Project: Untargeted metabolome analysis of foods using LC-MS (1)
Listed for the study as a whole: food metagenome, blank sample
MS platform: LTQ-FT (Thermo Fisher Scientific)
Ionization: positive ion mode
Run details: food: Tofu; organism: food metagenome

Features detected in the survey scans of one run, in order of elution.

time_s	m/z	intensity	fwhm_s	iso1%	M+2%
2051	753.370	2.5e4	11	-	-
2053	595.682	8.7e4	11	-	-
2053	595.882	7.1e4	9	-	-
2053	596.083	4.4e4	9	-	-
2053	744.601	4.1e4	11	-	-
2053	627.976	2.6e4	12	-	-
2053	596.283	2.2e4	11	-	-
2055	619.808	7.8e4	9	-	-
2055	619.640	6.2e4	11	59	-
2055	595.482	5.4e4	9	27	-
2055	744.350	5.4e4	11	63	-
2055	743.567	4.3e4	15	-	-
2055	743.367	4.1e4	9	-	-
2055	620.142	2.2e4	11	-	-
2055	743.967	2.2e4	13	-	-
2057	743.768	3.9e4	13	100	-
2057	619.473	3.0e4	13	123	-
2058	357.082	5.4e4	22	17	-
2058	516.514	2.6e4	17	75	-
2058	516.764	2.5e4	15	-	-
2058	610.235	2.3e4	13	29	-
2060	587.159	2.8e4	17	27	-
2060	769.267	2.7e4	15	41	-
2062	305.077	2.2e4	8	-	-
2066	681.827	2.2e4	7	67	-
2068	791.981	9.9e4	11	44	-
2068	660.820	9.1e4	11	-	-
2070	660.152	7.2e4	11	33	-
2070	989.975	5.3e4	13	73	-
2070	305.077	4.1e4	19	15	-
2070	989.725	2.8e4	9	191	-
2070	566.274	2.6e4	7	-	-
2070	295.122	2.6e4	29	-	-
2070	566.132	2.5e4	11	-	-
2073	621.704	2.5e4	11	-	-
2075	599.199	4.7e4	15	31	-
2075	647.256	2.5e4	15	28	-
2075	621.504	2.2e4	11	-	-
2077	295.124	4.8e4	20	10	-
2079	892.812	4.5e4	13	28	-
2081	744.177	6.6e4	15	145	-
2081	893.413	4.4e4	13	-	-
2081	893.613	2.5e4	11	-	-
2081	295.120	2.3e4	22	-	-
2081	297.135	2.2e4	17	-	-
2083	744.345	7.0e4	15	72	-
2083	893.013	5.5e4	17	-	-
2083	892.613	2.3e4	15	-	-
2085	741.236	5.4e4	17	35	8
2085	893.213	4.5e4	15	-	-
2085	845.356	4.3e4	13	33	-
2085	690.545	2.5e4	13	-	-
2085	613.821	2.4e4	11	-	-
2086	859.261	4.8e4	13	32	8
2088	433.134	9.0e4	13	-	-
2088	587.159	4.3e4	13	25	-
2090	603.133	3.5e4	14	28	-
2097	729.251	9.2e4	18	36	9
2101	295.124	6.4e4	9	-	-
2101	607.973	2.5e4	16	88	-
2101	789.185	2.4e4	9	-	-
2102	661.281	9.5e4	14	29	-
2102	861.857	2.4e4	10	91	-
2104	305.077	3.7e4	14	-	-
2104	739.688	2.8e4	12	-	-
2106	295.119	1.1e5	7	-	-
2106	733.339	6.4e4	21	41	-
2106	651.203	4.1e4	16	43	-
2106	983.351	2.4e4	14	47	-
2106	552.460	2.4e4	23	-	-
2106	394.617	2.3e4	16	-	-
2108	613.841	4.0e4	14	-	-
2108	690.567	3.7e4	13	-	-
2109	1122.354	2.8e4	18	-	-
2109	887.423	2.5e4	21	-	-
2111	843.093	6.5e4	25	-	-
2111	613.832	5.9e4	9	-	-
2111	964.820	5.5e4	25	-	-
2111	789.200	4.6e4	16	-	-
2111	552.451	4.1e4	7	-	-
2111	544.313	3.9e4	14	59	-
2111	519.209	3.7e4	18	41	-
2111	394.610	3.6e4	7	-	-
2111	1120.607	3.5e4	25	-	-
2111	1381.060	3.5e4	19	-	-
2111	563.831	3.4e4	18	-	-
2111	424.966	3.3e4	7	-	-
2111	516.972	3.1e4	25	-	-
2111	643.170	3.0e4	14	-	-
2111	847.062	2.6e4	25	-	-
2111	937.289	2.6e4	19	55	-
2111	460.380	2.4e4	21	-	-
2111	845.072	2.4e4	18	-	-
2113	816.216	1.0e5	11	-	-
2113	653.173	8.7e4	13	-	-
2113	1030.434	7.4e4	11	126	-
2113	815.966	7.2e4	13	74	-
2113	1177.493	6.7e4	11	85	-
2113	652.773	6.0e4	13	22	-
2113	750.201	4.8e4	23	-	-
